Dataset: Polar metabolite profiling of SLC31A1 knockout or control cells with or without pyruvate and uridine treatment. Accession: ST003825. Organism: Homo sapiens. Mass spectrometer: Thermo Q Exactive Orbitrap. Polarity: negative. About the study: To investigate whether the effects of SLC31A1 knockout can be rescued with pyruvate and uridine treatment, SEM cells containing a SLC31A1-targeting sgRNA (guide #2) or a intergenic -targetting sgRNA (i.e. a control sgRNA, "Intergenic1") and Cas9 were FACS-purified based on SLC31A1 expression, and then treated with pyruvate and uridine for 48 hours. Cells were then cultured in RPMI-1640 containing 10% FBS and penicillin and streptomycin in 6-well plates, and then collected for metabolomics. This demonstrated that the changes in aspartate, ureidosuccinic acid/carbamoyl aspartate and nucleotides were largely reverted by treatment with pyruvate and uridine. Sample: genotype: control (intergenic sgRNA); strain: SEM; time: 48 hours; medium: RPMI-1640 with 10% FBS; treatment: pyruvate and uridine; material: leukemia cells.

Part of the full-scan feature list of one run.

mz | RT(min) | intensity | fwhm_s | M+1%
112.988 | 11.67 | 3.2e5 | 6 | -
272.041 | 11.67 | 2.2e5 | 12 | 17
88.991 | 11.67 | 1.5e5 | 12 | -
308.073 | 11.67 | 1.2e5 | 8 | -
459.078 | 11.67 | 1.2e5 | 12 | -
611.113 | 11.67 | 1.2e5 | 15 | -
438.058 | 11.67 | 1.0e5 | 13 | -
261.006 | 11.67 | 9.1e4 | 5 | -
185.112 | 11.67 | 8.8e4 | 26 | -
96.960 | 11.69 | 1.3e6 | 14 | -
186.005 | 11.69 | 5.9e5 | 18 | -
217.035 | 11.69 | 5.1e5 | 15 | -
108.004 | 11.69 | 4.6e5 | 20 | -
293.051 | 11.69 | 4.2e5 | 17 | 14
125.024 | 11.69 | 4.0e5 | 15 | -
142.015 | 11.69 | 3.3e5 | 20 | -
308.979 | 11.69 | 3.0e5 | 19 | -
123.009 | 11.69 | 2.7e5 | 23 | -
347.026 | 11.69 | 2.1e5 | 12 | -
118.942 | 11.69 | 1.3e5 | 9 | -
146.025 | 11.69 | 1.2e5 | 26 | -
320.063 | 11.69 | 1.2e5 | 17 | -
174.041 | 11.69 | 1.0e5 | 21 | -
115.076 | 11.69 | 8.4e4 | 17 | -
124.017 | 11.72 | 6.8e5 | 12 | -
351.038 | 11.72 | 5.2e5 | 11 | 14
513.091 | 11.72 | 4.8e5 | 13 | 18
365.037 | 11.72 | 2.9e5 | 17 | -
109.041 | 11.72 | 2.2e5 | 157 | -
511.074 | 11.72 | 2.0e5 | 12 | -
312.008 | 11.72 | 1.9e5 | 35 | -
350.042 | 11.72 | 1.4e5 | 11 | -
523.074 | 11.72 | 9.6e4 | 49 | -
170.010 | 11.72 | 9.1e4 | 8 | -
467.067 | 11.72 | 8.8e4 | 13 | -
129.056 | 11.72 | 8.0e4 | 11 | -
216.910 | 11.72 | 8.0e4 | 6 | -
449.075 | 11.74 | 1.9e5 | 17 | 17
215.978 | 11.74 | 1.3e5 | 15 | -
122.991 | 11.77 | 1.2e6 | 8 | -
